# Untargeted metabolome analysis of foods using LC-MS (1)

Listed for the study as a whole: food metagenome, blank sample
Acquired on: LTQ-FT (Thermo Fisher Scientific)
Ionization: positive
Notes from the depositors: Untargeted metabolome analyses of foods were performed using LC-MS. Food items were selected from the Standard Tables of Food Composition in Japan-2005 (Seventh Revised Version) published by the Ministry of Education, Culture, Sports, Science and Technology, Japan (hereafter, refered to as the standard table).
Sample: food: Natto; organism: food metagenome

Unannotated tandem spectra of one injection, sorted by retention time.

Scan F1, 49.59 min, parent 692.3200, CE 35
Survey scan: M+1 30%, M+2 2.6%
peaks = [
    (312.1266, 4),
    (319.2227, 5),
    (336.1989, 12),
    (345.0922, 3),
    (357.0938, 16),
    (373.2250, 15),
    (498.3655, 8),
    (515.2578, 42),
    (522.2050, 33),
    (543.2260, 100),
    (560.4448, 4),
    (646.3387, 3),
    (674.2273, 18)
]

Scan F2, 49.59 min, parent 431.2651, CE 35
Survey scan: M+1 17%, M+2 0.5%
peaks = [
    (272.1839, 14),
    (273.2944, 5),
    (300.1071, 100),
    (301.1507, 23),
    (414.2606, 6)
]

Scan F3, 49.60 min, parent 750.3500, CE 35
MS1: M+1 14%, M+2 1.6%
peaks = [
    (369.1809, 3),
    (386.2279, 8),
    (387.2382, 5),
    (414.1685, 16),
    (415.1644, 13),
    (502.1983, 4),
    (522.2532, 5),
    (523.1846, 8),
    (572.3856, 8),
    (573.4319, 17),
    (594.2764, 4),
    (600.2719, 41),
    (601.3655, 100),
    (732.4107, 10)
]

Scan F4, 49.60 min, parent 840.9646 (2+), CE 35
peaks = [
    (612.9861, 5),
    (662.5229, 27),
    (669.2017, 7),
    (669.9395, 5),
    (719.0466, 100),
    (726.0017, 5),
    (728.0400, 25),
    (761.6282, 7),
    (775.5397, 87),
    (1224.6166, 5),
    (1337.6298, 12),
    (1338.7411, 5),
    (1436.6761, 9),
    (1437.8097, 7)
]

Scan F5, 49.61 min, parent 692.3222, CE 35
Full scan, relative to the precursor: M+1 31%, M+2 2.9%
peaks = [
    (312.1793, 6),
    (319.2509, 6),
    (336.2227, 13),
    (357.1285, 15),
    (373.1453, 15),
    (498.3633, 6),
    (515.2229, 44),
    (522.2679, 29),
    (543.2114, 100),
    (674.1569, 18)
]

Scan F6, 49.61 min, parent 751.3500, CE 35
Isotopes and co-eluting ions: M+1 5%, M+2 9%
peaks = [
    (373.1324, 5),
    (386.2629, 8),
    (414.1592, 20),
    (415.2294, 18),
    (416.2001, 7),
    (523.1785, 7),
    (524.3568, 14),
    (572.3101, 14),
    (573.3166, 7),
    (574.2943, 16),
    (600.2297, 71),
    (601.2896, 52),
    (602.2972, 100),
    (733.3344, 15)
]

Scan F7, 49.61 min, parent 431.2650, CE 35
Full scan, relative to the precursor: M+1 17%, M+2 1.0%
peaks = [
    (272.1744, 14),
    (273.2202, 7),
    (300.0821, 100),
    (301.1418, 35),
    (414.2520, 7)
]

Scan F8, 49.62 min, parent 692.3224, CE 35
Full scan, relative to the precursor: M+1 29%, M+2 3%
peaks = [
    (312.1942, 6),
    (319.2008, 6),
    (336.1794, 15),
    (357.1155, 18),
    (373.1648, 16),
    (498.2846, 7),
    (515.3458, 48),
    (522.3108, 35),
    (543.2537, 100),
    (674.3922, 19)
]

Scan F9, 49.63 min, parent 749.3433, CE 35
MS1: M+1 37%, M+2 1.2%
peaks = [
    (373.2572, 7),
    (386.1484, 11),
    (414.1416, 21),
    (415.2531, 17),
    (416.2529, 9),
    (524.2888, 15),
    (572.3167, 15),
    (573.2549, 13),
    (574.3022, 17),
    (600.2895, 71),
    (601.3130, 71),
    (602.3570, 100),
    (732.3633, 7),
    (733.3881, 23)
]

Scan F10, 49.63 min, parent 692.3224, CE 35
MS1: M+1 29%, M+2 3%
peaks = [
    (312.1082, 5),
    (319.2518, 5),
    (336.1494, 12),
    (357.1156, 14),
    (373.1441, 10),
    (498.3373, 5),
    (515.2465, 41),
    (516.2498, 10),
    (522.2031, 28),
    (523.2977, 5),
    (543.2273, 100),
    (544.2379, 23),
    (674.2711, 18),
    (675.2891, 7)
]

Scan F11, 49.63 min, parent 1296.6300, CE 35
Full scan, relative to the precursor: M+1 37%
peaks = [
    (578.4592, 50),
    (619.4237, 46),
    (645.5210, 43),
    (810.1774, 45),
    (851.2455, 42),
    (885.4508, 100),
    (986.4371, 47),
    (1013.0029, 65),
    (1025.1566, 58),
    (1036.4182, 68),
    (1043.4299, 79),
    (1162.2367, 73),
    (1164.6713, 42),
    (1189.6918, 68)
]

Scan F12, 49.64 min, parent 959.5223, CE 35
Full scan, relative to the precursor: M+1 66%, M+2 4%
peaks = [
    (609.3116, 32),
    (699.3538, 47),
    (742.4917, 76),
    (794.2283, 30),
    (827.3935, 38),
    (843.4827, 39),
    (883.5612, 51),
    (893.1516, 86),
    (896.9183, 49),
    (897.7048, 48),
    (899.9818, 33),
    (923.5822, 38),
    (940.5333, 66),
    (941.4642, 100)
]

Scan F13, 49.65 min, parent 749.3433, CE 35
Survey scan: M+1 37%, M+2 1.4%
peaks = [
    (386.2164, 7),
    (414.1967, 18),
    (415.1264, 11),
    (416.2180, 11),
    (523.1512, 5),
    (524.2952, 13),
    (572.2850, 11),
    (573.4911, 11),
    (574.4117, 17),
    (595.2632, 7),
    (600.2883, 58),
    (601.2866, 42),
    (602.3693, 100),
    (733.3424, 20)
]

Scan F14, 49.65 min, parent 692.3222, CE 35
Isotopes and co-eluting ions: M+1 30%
peaks = [
    (319.2300, 6),
    (336.1534, 13),
    (357.1824, 13),
    (373.1573, 12),
    (374.2690, 6),
    (498.3322, 6),
    (515.2766, 39),
    (516.3587, 15),
    (522.2309, 26),
    (523.2935, 9),
    (543.2604, 100),
    (544.2485, 29),
    (674.2814, 15),
    (675.3679, 7)
]

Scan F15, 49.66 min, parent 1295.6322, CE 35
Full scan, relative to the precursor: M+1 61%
peaks = [
    (573.3142, 35),
    (635.1655, 35),
    (722.2631, 52),
    (956.5726, 45),
    (999.7771, 34),
    (1059.4309, 48),
    (1060.5004, 42),
    (1151.0535, 64),
    (1207.8550, 42),
    (1222.9460, 99),
    (1254.5437, 95),
    (1272.4589, 84),
    (1279.0721, 39),
    (1281.3322, 100)
]

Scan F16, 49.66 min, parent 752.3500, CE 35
peaks = [
    (386.2173, 8),
    (387.3486, 9),
    (414.2705, 22),
    (415.1807, 18),
    (416.2205, 10),
    (525.2628, 11),
    (573.3889, 15),
    (575.3477, 12),
    (600.2659, 44),
    (601.3296, 100),
    (602.3215, 80),
    (603.3936, 50),
    (733.3449, 10),
    (734.3730, 17)
]

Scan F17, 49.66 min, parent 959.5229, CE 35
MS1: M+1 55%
peaks = [
    (488.5458, 50),
    (699.4486, 56),
    (715.2167, 41),
    (738.5509, 72),
    (776.5046, 53),
    (780.6413, 41),
    (796.9620, 66),
    (798.2014, 69),
    (828.3422, 100),
    (857.5788, 48),
    (862.0024, 70),
    (884.9887, 44),
    (933.1719, 45),
    (936.7852, 68)
]

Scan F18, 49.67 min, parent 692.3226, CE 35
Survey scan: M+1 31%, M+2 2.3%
peaks = [
    (312.1407, 5),
    (319.1634, 5),
    (336.1549, 16),
    (357.0495, 15),
    (373.1446, 11),
    (498.3165, 5),
    (515.2377, 43),
    (516.3575, 11),
    (522.1915, 29),
    (523.2853, 6),
    (543.2443, 100),
    (544.2599, 25),
    (674.2401, 15),
    (675.3022, 6)
]

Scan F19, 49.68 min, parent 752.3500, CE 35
peaks = [
    (386.2330, 6),
    (414.1855, 18),
    (415.2610, 22),
    (416.2074, 9),
    (524.1262, 9),
    (525.2583, 13),
    (573.2800, 16),
    (574.2582, 12),
    (575.3499, 10),
    (600.3110, 34),
    (601.3174, 100),
    (602.2828, 47),
    (603.3571, 52),
    (734.4195, 14)
]

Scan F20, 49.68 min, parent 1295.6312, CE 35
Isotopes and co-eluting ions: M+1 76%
peaks = [
    (495.4766, 18),
    (710.0437, 61),
    (829.1490, 20),
    (908.7308, 18),
    (924.9681, 19),
    (936.3822, 37),
    (941.9056, 29),
    (1032.4749, 31),
    (1236.8737, 49),
    (1260.5439, 35),
    (1263.4204, 67),
    (1271.9897, 49),
    (1274.1633, 100),
    (1278.3774, 62)
]

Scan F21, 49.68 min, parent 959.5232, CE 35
peaks = [
    (716.4688, 48),
    (771.5935, 70),
    (794.4960, 56),
    (800.9648, 48),
    (842.8269, 70),
    (844.4048, 72),
    (903.8199, 77),
    (914.0771, 52),
    (916.4352, 74),
    (924.3367, 54),
    (937.1419, 75),
    (941.5223, 100),
    (942.6561, 46),
    (946.9370, 74)
]

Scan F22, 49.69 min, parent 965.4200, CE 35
peaks = [
    (506.3229, 100),
    (564.2952, 7),
    (592.5131, 5),
    (609.5590, 5),
    (692.4547, 60),
    (761.3865, 20),
    (786.5042, 6),
    (800.2573, 6),
    (812.6972, 9),
    (818.3621, 12),
    (842.8765, 7),
    (870.3027, 9),
    (903.4565, 23),
    (947.5701, 11)
]

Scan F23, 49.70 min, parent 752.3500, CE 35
peaks = [
    (386.2924, 9),
    (414.2144, 19),
    (415.1927, 22),
    (416.1570, 10),
    (524.5518, 15),
    (572.3196, 8),
    (573.2968, 25),
    (574.3591, 15),
    (575.3944, 14),
    (600.4086, 48),
    (601.3069, 100),
    (602.3458, 75),
    (603.2938, 66),
    (734.4131, 28)
]

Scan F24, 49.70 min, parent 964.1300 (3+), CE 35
peaks = [
    (1141.2979, 41),
    (1314.4413, 9),
    (1353.4513, 6),
    (1915.0007, 7),
    (1918.6593, 5),
    (1921.1692, 47),
    (1924.1832, 8),
    (1956.9572, 12),
    (1963.9620, 5),
    (1978.0945, 100),
    (1980.0167, 6),
    (1993.4410, 8),
    (1994.7667, 13),
    (1998.0009, 5)
]

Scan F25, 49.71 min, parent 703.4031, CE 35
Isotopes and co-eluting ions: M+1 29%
peaks = [
    (475.2057, 15),
    (555.5143, 4),
    (568.9291, 5),
    (571.5067, 8),
    (577.9993, 4),
    (586.5254, 4),
    (588.2677, 100),
    (610.4249, 4),
    (631.7757, 4),
    (659.3544, 4),
    (662.6309, 3),
    (684.1318, 4),
    (685.4360, 10),
    (692.8129, 4)
]

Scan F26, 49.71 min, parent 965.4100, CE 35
peaks = [
    (506.2927, 100),
    (564.2709, 10),
    (565.2784, 5),
    (593.5196, 6),
    (692.3920, 56),
    (761.3654, 22),
    (786.5248, 7),
    (800.4128, 8),
    (812.4089, 5),
    (818.3738, 22),
    (870.9304, 6),
    (897.7292, 20),
    (903.3428, 30),
    (947.4422, 12)
]

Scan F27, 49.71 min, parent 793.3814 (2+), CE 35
peaks = [
    (243.1544, 39),
    (391.9982, 31),
    (488.4283, 33),
    (531.4780, 43),
    (637.6921, 33),
    (643.2512, 59),
    (644.4593, 32),
    (645.2015, 49),
    (661.4772, 86),
    (720.4522, 33),
    (753.2720, 42),
    (775.3356, 40),
    (987.4324, 100),
    (1586.7740, 66)
]

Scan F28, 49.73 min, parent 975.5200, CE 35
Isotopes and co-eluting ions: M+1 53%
peaks = [
    (730.4577, 32),
    (756.7314, 26),
    (758.6180, 24),
    (828.7070, 29),
    (843.4852, 43),
    (844.4333, 28),
    (862.5295, 63),
    (869.6047, 23),
    (904.2990, 29),
    (908.8843, 26),
    (947.5054, 86),
    (948.5429, 44),
    (956.1345, 40),
    (957.3546, 100)
]

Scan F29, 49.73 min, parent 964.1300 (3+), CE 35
peaks = [
    (902.6383, 9),
    (1141.1191, 50),
    (1141.7253, 39),
    (1222.5837, 15),
    (1223.2847, 9),
    (1279.7458, 9),
    (1314.3158, 14),
    (1868.7443, 26),
    (1895.5837, 8),
    (1940.8832, 12),
    (1969.8365, 23),
    (1976.0320, 14),
    (1981.4606, 20),
    (1993.8181, 100)
]

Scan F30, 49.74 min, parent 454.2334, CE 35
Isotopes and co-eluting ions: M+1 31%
peaks = [
    (245.1128, 33),
    (273.0140, 100),
    (288.1550, 14),
    (435.2490, 3),
    (436.2324, 10)
]

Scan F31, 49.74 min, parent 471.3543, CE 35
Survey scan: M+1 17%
peaks = [
    (180.9801, 10),
    (244.0365, 9),
    (245.1327, 18),
    (301.2568, 40),
    (315.1133, 10),
    (340.0869, 36),
    (351.0926, 100),
    (354.3522, 9),
    (372.2961, 15),
    (379.4441, 15),
    (381.1828, 9),
    (427.3703, 90),
    (443.2027, 20),
    (453.1613, 19)
]

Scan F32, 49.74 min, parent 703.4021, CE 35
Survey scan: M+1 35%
peaks = [
    (475.1751, 14),
    (588.2344, 100)
]

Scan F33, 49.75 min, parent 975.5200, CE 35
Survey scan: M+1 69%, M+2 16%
peaks = [
    (731.3467, 23),
    (792.5274, 26),
    (811.4565, 31),
    (843.3431, 47),
    (844.5690, 25),
    (862.5226, 56),
    (921.0424, 29),
    (931.2439, 36),
    (947.4838, 47),
    (948.4921, 37),
    (954.3978, 23),
    (956.6849, 24),
    (957.4713, 100),
    (960.7193, 27)
]

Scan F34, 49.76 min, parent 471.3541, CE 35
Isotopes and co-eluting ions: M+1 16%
peaks = [
    (199.1017, 4),
    (227.0532, 53),
    (245.1935, 72),
    (295.2625, 24),
    (340.2051, 100),
    (351.0788, 9),
    (352.0507, 3),
    (358.2760, 4),
    (425.3784, 10),
    (453.2163, 21)
]

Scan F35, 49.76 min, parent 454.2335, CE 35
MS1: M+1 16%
peaks = [
    (245.1755, 33),
    (260.1233, 4),
    (273.1037, 100),
    (288.1182, 15),
    (355.1615, 3),
    (409.2529, 4),
    (436.2460, 10)
]

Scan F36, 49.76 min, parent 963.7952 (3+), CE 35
peaks = [
    (903.0274, 16),
    (1141.5116, 92),
    (1142.3660, 46),
    (1223.0063, 35),
    (1280.6302, 16),
    (1314.6195, 16),
    (1353.9462, 22),
    (1913.3645, 67),
    (1928.6306, 100),
    (1934.1027, 33),
    (1966.1165, 59),
    (1976.9270, 21),
    (1986.4340, 35),
    (1992.1198, 16)
]

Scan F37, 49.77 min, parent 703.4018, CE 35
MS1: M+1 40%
peaks = [
    (364.3753, 39),
    (517.2153, 41),
    (526.1182, 53),
    (554.2164, 38),
    (571.4297, 39),
    (588.3489, 74),
    (609.0552, 58),
    (658.6055, 100),
    (665.4109, 53),
    (666.1955, 77),
    (672.0322, 44),
    (683.4163, 44),
    (685.0207, 94),
    (685.8063, 66)
]

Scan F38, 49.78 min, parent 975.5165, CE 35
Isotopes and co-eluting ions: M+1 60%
peaks = [
    (784.5942, 40),
    (832.6292, 58),
    (844.4283, 89),
    (853.4114, 48),
    (862.5690, 58),
    (883.6275, 57),
    (910.5214, 52),
    (939.4527, 60),
    (947.4929, 89),
    (948.5119, 79),
    (951.8829, 42),
    (957.3406, 100),
    (958.4028, 87),
    (961.7271, 64)
]

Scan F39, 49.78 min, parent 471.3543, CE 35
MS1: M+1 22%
peaks = [
    (199.0818, 6),
    (227.0278, 35),
    (245.1888, 58),
    (295.2401, 22),
    (340.2093, 100),
    (351.1168, 4),
    (425.3450, 9),
    (453.2942, 27)
]

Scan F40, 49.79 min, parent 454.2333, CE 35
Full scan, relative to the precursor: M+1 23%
peaks = [
    (145.9671, 3),
    (245.1575, 34),
    (273.0512, 100),
    (288.0731, 12),
    (288.9790, 4),
    (435.2596, 4),
    (436.2149, 7)
]

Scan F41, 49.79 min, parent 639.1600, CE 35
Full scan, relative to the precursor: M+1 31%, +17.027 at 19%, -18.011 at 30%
peaks = [
    (409.3611, 16),
    (427.2924, 24),
    (428.3419, 16),
    (446.4172, 21),
    (496.4054, 21),
    (507.3270, 28),
    (508.4438, 100),
    (510.0439, 20),
    (525.8933, 28),
    (526.6268, 32),
    (540.6193, 15),
    (560.3768, 17),
    (610.3746, 30),
    (621.3955, 42)
]

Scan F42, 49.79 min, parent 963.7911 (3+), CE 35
peaks = [
    (1141.1079, 41),
    (1141.7244, 21),
    (1279.8973, 12),
    (1863.4811, 12),
    (1900.1891, 18),
    (1907.2172, 10),
    (1907.9486, 10),
    (1912.9513, 17),
    (1919.7297, 14),
    (1921.7594, 11),
    (1963.5570, 29),
    (1977.2172, 24),
    (1991.0906, 100),
    (1994.6920, 71)
]

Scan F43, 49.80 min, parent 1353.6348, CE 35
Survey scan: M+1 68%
peaks = [
    (644.5652, 41),
    (804.3695, 45),
    (813.7676, 70),
    (1019.6617, 42),
    (1056.6946, 35),
    (1080.9231, 39),
    (1145.8409, 46),
    (1178.6945, 50),
    (1231.6459, 69),
    (1245.9321, 100),
    (1246.9790, 71),
    (1283.8562, 92),
    (1291.5060, 94),
    (1296.4202, 50)
]

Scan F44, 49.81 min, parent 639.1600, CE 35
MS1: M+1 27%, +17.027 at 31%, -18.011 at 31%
peaks = [
    (395.2717, 42),
    (474.1295, 37),
    (480.4892, 26),
    (507.0285, 51),
    (508.1955, 100),
    (522.0645, 19),
    (524.2687, 28),
    (550.3818, 24),
    (594.6461, 24),
    (595.3668, 23),
    (620.5696, 37),
    (621.3853, 92),
    (629.6021, 27),
    (630.5670, 22)
]

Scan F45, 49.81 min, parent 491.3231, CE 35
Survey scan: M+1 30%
peaks = [
    (231.1174, 17),
    (233.2085, 8),
    (245.1035, 3),
    (246.9703, 3),
    (261.0136, 41),
    (279.2351, 36),
    (315.1228, 16),
    (326.2516, 7),
    (360.0781, 100),
    (445.3050, 6),
    (473.2480, 15)
]

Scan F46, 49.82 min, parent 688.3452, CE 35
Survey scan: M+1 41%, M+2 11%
peaks = [
    (226.9665, 5),
    (257.9679, 4),
    (298.2018, 39),
    (374.1268, 8),
    (391.1659, 21),
    (395.1405, 4),
    (456.2872, 29),
    (462.2569, 12),
    (466.3279, 9),
    (484.2720, 89),
    (545.3016, 28),
    (555.2281, 10),
    (573.2122, 100),
    (670.3483, 18)
]

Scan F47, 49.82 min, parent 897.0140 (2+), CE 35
peaks = [
    (709.4370, 12),
    (718.3653, 19),
    (719.0359, 7),
    (725.5875, 17),
    (766.1597, 8),
    (775.0450, 100),
    (783.9705, 8),
    (817.6767, 11),
    (822.5553, 7),
    (831.5297, 59),
    (1223.5345, 8),
    (1336.7188, 10),
    (1449.8744, 12),
    (1548.8367, 7)
]

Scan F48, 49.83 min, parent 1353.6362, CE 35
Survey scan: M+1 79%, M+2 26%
peaks = [
    (804.4764, 65),
    (810.6480, 54),
    (993.5748, 60),
    (1002.5748, 40),
    (1081.7020, 80),
    (1140.7126, 56),
    (1144.8188, 49),
    (1171.4089, 62),
    (1176.7175, 68),
    (1221.4771, 44),
    (1267.4856, 47),
    (1274.7806, 51),
    (1278.7607, 100),
    (1299.6025, 55)
]

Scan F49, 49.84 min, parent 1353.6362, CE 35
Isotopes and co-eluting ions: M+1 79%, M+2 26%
peaks = [
    (591.0377, 31),
    (679.3135, 26),
    (908.5883, 26),
    (972.0038, 24),
    (980.1655, 63),
    (1077.5659, 36),
    (1100.9982, 25),
    (1230.9668, 34),
    (1271.7532, 24),
    (1283.0758, 40),
    (1287.4231, 50),
    (1296.2607, 100),
    (1330.8152, 35),
    (1336.5679, 51)
]

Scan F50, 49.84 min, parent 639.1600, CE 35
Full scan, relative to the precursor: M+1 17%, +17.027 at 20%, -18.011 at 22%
peaks = [
    (263.2056, 28),
    (360.0203, 29),
    (395.2238, 47),
    (473.3224, 40),
    (507.2302, 59),
    (508.4332, 100),
    (524.4247, 31),
    (526.2961, 36),
    (589.1711, 29),
    (595.4188, 46),
    (604.5481, 37),
    (620.3098, 96),
    (621.4493, 83),
    (630.5114, 30)
]

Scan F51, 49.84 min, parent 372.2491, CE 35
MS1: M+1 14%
peaks = [
    (156.1337, 17),
    (195.1148, 12),
    (223.0975, 100),
    (241.0384, 30),
    (326.2272, 3),
    (354.2858, 30)
]

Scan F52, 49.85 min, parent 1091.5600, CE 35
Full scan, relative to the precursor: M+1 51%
peaks = [
    (760.4435, 23),
    (899.7021, 27),
    (908.4288, 25),
    (955.1003, 34),
    (959.6499, 62),
    (960.6267, 41),
    (974.4597, 34),
    (976.7079, 54),
    (1016.3883, 65),
    (1045.2888, 32),
    (1046.5042, 49),
    (1050.6320, 36),
    (1056.9897, 27),
    (1073.2778, 100)
]

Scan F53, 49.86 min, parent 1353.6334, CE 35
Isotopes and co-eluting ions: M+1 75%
peaks = [
    (571.1415, 25),
    (719.6844, 19),
    (750.3488, 42),
    (909.4860, 27),
    (995.8197, 59),
    (1033.4785, 27),
    (1064.1185, 100),
    (1074.6973, 33),
    (1084.5270, 20),
    (1124.3550, 17),
    (1148.6788, 17),
    (1150.7769, 22),
    (1171.4833, 26),
    (1215.8762, 17)
]

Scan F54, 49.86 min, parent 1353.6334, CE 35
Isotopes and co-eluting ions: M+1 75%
peaks = [
    (772.3262, 79),
    (943.5850, 78),
    (981.4005, 57),
    (1004.0745, 57),
    (1009.9731, 76),
    (1076.7263, 100),
    (1200.2393, 58),
    (1222.4369, 98),
    (1253.4967, 82),
    (1313.9374, 82),
    (1317.6345, 78),
    (1318.7177, 94),
    (1334.0710, 76),
    (1335.8201, 78)
]

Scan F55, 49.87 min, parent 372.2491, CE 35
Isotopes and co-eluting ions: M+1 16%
peaks = [
    (156.1617, 15),
    (167.0529, 4),
    (195.0384, 14),
    (223.0938, 100),
    (241.0446, 29),
    (354.2182, 30)
]

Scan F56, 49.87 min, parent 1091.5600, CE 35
peaks = [
    (315.2868, 45),
    (468.5177, 31),
    (617.4302, 33),
    (628.7488, 100),
    (645.8606, 30),
    (845.5231, 47),
    (859.6676, 43),
    (952.1289, 50),
    (978.3718, 26),
    (1018.2560, 55),
    (1021.7383, 31),
    (1057.0469, 36),
    (1072.6963, 48),
    (1073.4188, 36)
]

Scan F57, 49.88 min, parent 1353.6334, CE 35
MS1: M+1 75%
peaks = [
    (691.0887, 41),
    (1024.8817, 40),
    (1086.6029, 74),
    (1108.5657, 58),
    (1116.5631, 45),
    (1156.6432, 39),
    (1232.6283, 45),
    (1267.5435, 56),
    (1268.6013, 42),
    (1282.0100, 40),
    (1296.5065, 40),
    (1318.3195, 46),
    (1328.1995, 51),
    (1336.8895, 100)
]

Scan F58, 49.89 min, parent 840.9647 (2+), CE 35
peaks = [
    (578.3560, 7),
    (605.8611, 12),
    (662.2774, 49),
    (669.3289, 10),
    (704.8792, 5),
    (709.7181, 7),
    (718.9193, 100),
    (725.7990, 6),
    (727.8621, 31),
    (761.5424, 7),
    (775.4597, 68),
    (1111.6382, 5),
    (1337.6974, 18),
    (1436.9431, 17)
]

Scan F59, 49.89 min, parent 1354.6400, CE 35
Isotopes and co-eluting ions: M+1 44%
peaks = [
    (921.6704, 50),
    (988.3633, 71),
    (1093.4794, 62),
    (1189.0568, 91),
    (1193.9990, 58),
    (1210.5211, 95),
    (1222.2382, 50),
    (1246.2334, 60),
    (1260.9978, 69),
    (1295.9263, 92),
    (1304.0908, 70),
    (1327.8927, 60),
    (1335.6824, 100),
    (1336.4794, 52)
]

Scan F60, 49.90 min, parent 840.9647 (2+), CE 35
peaks = [
    (606.0337, 9),
    (662.5714, 36),
    (669.5464, 8),
    (705.2167, 5),
    (719.1375, 100),
    (727.8811, 15),
    (728.5197, 13),
    (761.5969, 6),
    (775.3955, 40),
    (776.0201, 33),
    (1337.6472, 9),
    (1338.6356, 7),
    (1436.7238, 7),
    (1437.7363, 6)
]

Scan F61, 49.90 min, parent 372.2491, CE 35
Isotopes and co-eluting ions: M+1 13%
peaks = [
    (156.0533, 16),
    (167.1917, 3),
    (195.0722, 11),
    (223.0451, 100),
    (241.1193, 27),
    (326.2214, 4),
    (354.1895, 34)
]

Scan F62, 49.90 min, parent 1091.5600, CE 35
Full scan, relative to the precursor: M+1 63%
peaks = [
    (602.7466, 89),
    (748.3821, 64),
    (828.5754, 59),
    (832.1094, 57),
    (881.7406, 51),
    (890.4689, 47),
    (937.7672, 77),
    (960.5271, 61),
    (962.4384, 54),
    (983.5959, 95),
    (1020.0825, 87),
    (1046.5834, 79),
    (1050.2407, 100),
    (1073.4198, 91)
]

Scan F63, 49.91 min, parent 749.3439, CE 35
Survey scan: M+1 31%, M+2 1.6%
peaks = [
    (373.2593, 4),
    (386.3051, 8),
    (414.2616, 21),
    (501.2668, 5),
    (522.2468, 11),
    (572.2872, 18),
    (593.3057, 4),
    (600.2620, 100),
    (731.3036, 10)
]

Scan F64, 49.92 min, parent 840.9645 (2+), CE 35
peaks = [
    (605.7773, 13),
    (612.7054, 5),
    (662.3328, 62),
    (669.2784, 12),
    (704.8748, 5),
    (718.8705, 100),
    (727.9578, 33),
    (761.3473, 6),
    (766.3607, 5),
    (775.3516, 63),
    (1111.5867, 6),
    (1224.5396, 5),
    (1337.6259, 13),
    (1436.7164, 17)
]

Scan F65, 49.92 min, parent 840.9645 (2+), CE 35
peaks = [
    (605.9559, 9),
    (662.3329, 23),
    (662.9518, 21),
    (669.3400, 6),
    (719.0283, 100),
    (719.9708, 13),
    (728.1050, 34),
    (761.6036, 6),
    (775.3762, 44),
    (776.0734, 37),
    (1337.6602, 7),
    (1338.7526, 6),
    (1436.7932, 8),
    (1437.8575, 6)
]

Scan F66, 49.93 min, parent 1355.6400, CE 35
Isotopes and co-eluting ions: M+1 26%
peaks = [
    (648.5280, 25),
    (855.4128, 22),
    (871.4102, 25),
    (917.3109, 21),
    (920.7888, 37),
    (946.4629, 22),
    (991.4624, 40),
    (1024.5813, 30),
    (1048.4806, 26),
    (1178.6981, 52),
    (1180.6001, 21),
    (1191.5027, 28),
    (1253.0977, 23),
    (1273.9359, 100)
]

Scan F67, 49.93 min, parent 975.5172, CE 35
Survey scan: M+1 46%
peaks = [
    (583.4211, 42),
    (588.3352, 79),
    (600.3621, 40),
    (731.4748, 48),
    (757.0911, 42),
    (837.9960, 36),
    (862.2474, 81),
    (862.9657, 39),
    (863.7067, 66),
    (909.7866, 36),
    (930.2737, 50),
    (948.5435, 66),
    (952.2980, 66),
    (958.7297, 100)
]

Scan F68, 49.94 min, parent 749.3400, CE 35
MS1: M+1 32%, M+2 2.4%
peaks = [
    (369.2139, 3),
    (373.1426, 4),
    (386.1772, 8),
    (414.1566, 19),
    (501.1736, 5),
    (522.2315, 10),
    (555.2278, 3),
    (572.3892, 17),
    (593.1537, 4),
    (600.2489, 100),
    (731.3969, 9)
]

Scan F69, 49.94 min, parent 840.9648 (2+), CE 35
peaks = [
    (605.8664, 11),
    (662.3121, 48),
    (669.4255, 9),
    (704.9407, 7),
    (718.8420, 100),
    (727.8503, 32),
    (761.4442, 7),
    (775.3662, 68),
    (822.8237, 5),
    (1111.5730, 5),
    (1210.6416, 5),
    (1224.6030, 5),
    (1337.7943, 12),
    (1436.7957, 14)
]

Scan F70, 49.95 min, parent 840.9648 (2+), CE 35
peaks = [
    (605.7726, 6),
    (606.4073, 4),
    (662.4616, 41),
    (669.5051, 11),
    (710.0449, 5),
    (719.0237, 100),
    (728.0244, 30),
    (761.3581, 5),
    (775.5530, 68),
    (1111.5714, 4),
    (1337.7201, 12),
    (1338.7600, 5),
    (1436.7601, 12),
    (1437.8518, 5)
]

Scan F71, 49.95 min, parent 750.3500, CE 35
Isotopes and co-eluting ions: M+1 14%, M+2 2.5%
peaks = [
    (298.2863, 7),
    (336.2961, 7),
    (374.3928, 6),
    (377.1182, 7),
    (414.4365, 24),
    (415.2689, 24),
    (523.5533, 9),
    (572.2870, 6),
    (573.3137, 12),
    (593.8072, 11),
    (600.5789, 100),
    (601.3322, 61),
    (661.3679, 9),
    (732.3044, 22)
]

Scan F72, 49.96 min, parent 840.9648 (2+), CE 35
peaks = [
    (605.7830, 6),
    (662.5456, 39),
    (663.4426, 4),
    (705.0424, 5),
    (719.1699, 100),
    (728.3211, 27),
    (761.6080, 6),
    (766.6345, 5),
    (775.3721, 38),
    (776.0005, 34),
    (1337.5992, 8),
    (1338.6470, 7),
    (1436.7676, 8),
    (1437.6874, 6)
]

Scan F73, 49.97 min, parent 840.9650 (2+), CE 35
peaks = [
    (605.8099, 7),
    (606.4855, 4),
    (662.4867, 42),
    (669.4976, 9),
    (709.7563, 4),
    (719.0140, 100),
    (728.0560, 35),
    (761.3568, 4),
    (775.5905, 65),
    (1111.5161, 7),
    (1337.6802, 9),
    (1338.7601, 4),
    (1436.7471, 10),
    (1437.7549, 5)
]

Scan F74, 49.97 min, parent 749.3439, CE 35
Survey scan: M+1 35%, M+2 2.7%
peaks = [
    (369.1190, 3),
    (373.0494, 5),
    (386.3107, 5),
    (414.2079, 18),
    (501.2710, 5),
    (522.3003, 11),
    (555.3480, 3),
    (572.3831, 20),
    (593.2337, 4),
    (600.2789, 100),
    (731.2540, 12)
]

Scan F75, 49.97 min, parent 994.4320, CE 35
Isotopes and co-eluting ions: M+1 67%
peaks = [
    (562.3530, 6),
    (588.1630, 7),
    (606.2629, 13),
    (786.4011, 8),
    (808.8700, 3),
    (880.4703, 4),
    (913.2487, 4),
    (927.0857, 3),
    (958.3510, 5),
    (966.6780, 6),
    (976.4707, 100),
    (977.4097, 4)
]

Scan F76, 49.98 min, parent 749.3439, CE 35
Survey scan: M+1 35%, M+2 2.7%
peaks = [
    (336.1867, 4),
    (337.1841, 5),
    (373.1918, 7),
    (386.3610, 7),
    (387.3237, 6),
    (414.2735, 12),
    (415.1809, 9),
    (522.2114, 14),
    (556.4668, 5),
    (572.4150, 16),
    (573.3386, 17),
    (600.4883, 45),
    (601.3453, 100),
    (732.4241, 9)
]

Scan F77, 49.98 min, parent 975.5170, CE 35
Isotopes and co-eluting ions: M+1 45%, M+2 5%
peaks = [
    (588.2877, 36),
    (589.3551, 39),
    (617.5596, 35),
    (675.2068, 29),
    (853.8524, 52),
    (862.7407, 100),
    (863.4464, 32),
    (880.0350, 38),
    (918.1381, 50),
    (924.3206, 35),
    (930.5182, 31),
    (948.5355, 84),
    (957.9075, 42),
    (958.5818, 52)
]

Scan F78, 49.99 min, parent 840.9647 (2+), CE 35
peaks = [
    (605.9285, 13),
    (662.5275, 48),
    (669.6033, 8),
    (705.1125, 5),
    (719.0559, 100),
    (727.8484, 22),
    (728.4536, 11),
    (766.6804, 5),
    (775.5686, 65),
    (1210.5906, 4),
    (1337.7001, 10),
    (1338.8229, 4),
    (1436.7249, 8),
    (1437.8031, 7)
]

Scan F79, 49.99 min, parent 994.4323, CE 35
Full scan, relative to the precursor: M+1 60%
peaks = [
    (562.3510, 4),
    (588.3273, 12),
    (606.3890, 11),
    (948.4968, 3),
    (958.2869, 6),
    (966.3354, 4),
    (976.4285, 100)
]

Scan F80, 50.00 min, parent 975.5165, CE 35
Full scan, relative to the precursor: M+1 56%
peaks = [
    (359.2891, 18),
    (588.4416, 27),
    (618.3563, 22),
    (686.4951, 30),
    (724.0645, 17),
    (797.9477, 44),
    (816.8377, 16),
    (821.3220, 19),
    (862.9883, 100),
    (881.9702, 16),
    (923.1215, 16),
    (932.6512, 35),
    (940.4731, 22),
    (958.6191, 32)
]

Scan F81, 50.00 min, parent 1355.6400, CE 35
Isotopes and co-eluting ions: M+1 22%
peaks = [
    (578.1893, 34),
    (843.2872, 51),
    (888.7135, 100),
    (895.1678, 36),
    (1065.3181, 44),
    (1127.2054, 42),
    (1189.3875, 45),
    (1214.4927, 43),
    (1217.7513, 80),
    (1225.2719, 77),
    (1239.3870, 35),
    (1303.8093, 47),
    (1314.7278, 51),
    (1333.4314, 64)
]

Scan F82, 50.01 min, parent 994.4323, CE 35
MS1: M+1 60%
peaks = [
    (544.1907, 4),
    (562.3068, 5),
    (588.4296, 12),
    (606.1655, 13),
    (607.2498, 5),
    (623.0160, 5),
    (623.8182, 3),
    (786.4502, 5),
    (958.3702, 6),
    (959.3213, 6),
    (976.4038, 100),
    (977.4454, 79)
]

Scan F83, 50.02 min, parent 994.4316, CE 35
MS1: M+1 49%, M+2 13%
peaks = [
    (491.0269, 4),
    (562.4854, 7),
    (588.2788, 7),
    (606.1861, 18),
    (768.5743, 5),
    (786.1490, 4),
    (861.5879, 5),
    (862.5819, 4),
    (879.1284, 4),
    (884.2218, 3),
    (931.3274, 4),
    (948.3868, 8),
    (958.5210, 13),
    (976.4009, 100)
]

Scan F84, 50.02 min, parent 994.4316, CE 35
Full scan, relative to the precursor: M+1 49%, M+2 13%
peaks = [
    (562.3636, 9),
    (588.2955, 13),
    (606.2880, 15),
    (607.4485, 5),
    (623.2648, 8),
    (768.4153, 3),
    (786.4265, 7),
    (790.4351, 3),
    (948.4188, 5),
    (958.3213, 6),
    (959.2512, 5),
    (966.2949, 5),
    (976.4308, 100),
    (977.4241, 75)
]

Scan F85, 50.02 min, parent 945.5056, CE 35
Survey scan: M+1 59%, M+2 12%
peaks = [
    (421.4976, 48),
    (439.4117, 31),
    (457.4540, 27),
    (554.3485, 34),
    (579.1837, 26),
    (597.5457, 27),
    (614.8705, 26),
    (658.4474, 28),
    (823.0782, 26),
    (833.1646, 27),
    (878.8928, 68),
    (881.2380, 100),
    (911.5453, 26),
    (927.5752, 44)
]

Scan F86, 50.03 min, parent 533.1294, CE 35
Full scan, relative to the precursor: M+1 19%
peaks = [
    (271.0703, 100),
    (515.2407, 4)
]

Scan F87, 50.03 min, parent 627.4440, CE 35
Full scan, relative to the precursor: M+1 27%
peaks = [
    (383.2151, 24),
    (397.2926, 6),
    (468.4005, 9),
    (496.2437, 100),
    (609.4366, 21)
]

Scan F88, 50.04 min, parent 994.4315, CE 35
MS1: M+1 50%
peaks = [
    (560.1223, 4),
    (588.2192, 11),
    (589.0789, 6),
    (606.1902, 6),
    (607.3000, 5),
    (622.9979, 5),
    (786.3890, 6),
    (881.6313, 4),
    (958.3633, 10),
    (959.4292, 7),
    (966.4713, 6),
    (976.4213, 100),
    (977.4030, 85),
    (978.3567, 4)
]

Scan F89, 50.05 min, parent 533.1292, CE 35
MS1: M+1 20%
peaks = [
    (271.1202, 100),
    (515.0914, 5)
]

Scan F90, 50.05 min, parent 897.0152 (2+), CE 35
peaks = [
    (661.8810, 4),
    (709.3840, 7),
    (718.4195, 29),
    (725.3979, 24),
    (760.9016, 6),
    (766.1173, 4),
    (774.8872, 100),
    (781.7392, 5),
    (783.8887, 5),
    (831.3814, 71),
    (1223.6830, 5),
    (1336.5718, 6),
    (1449.7789, 13),
    (1549.0785, 6)
]

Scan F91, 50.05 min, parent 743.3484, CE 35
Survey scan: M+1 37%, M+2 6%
peaks = [
    (315.2346, 52),
    (453.3185, 34),
    (464.2252, 35),
    (509.5963, 34),
    (523.3937, 41),
    (578.3077, 67),
    (593.3596, 45),
    (611.3271, 43),
    (612.4077, 49),
    (636.8741, 44),
    (655.2646, 46),
    (724.6032, 100),
    (725.5834, 28),
    (730.6873, 47)
]
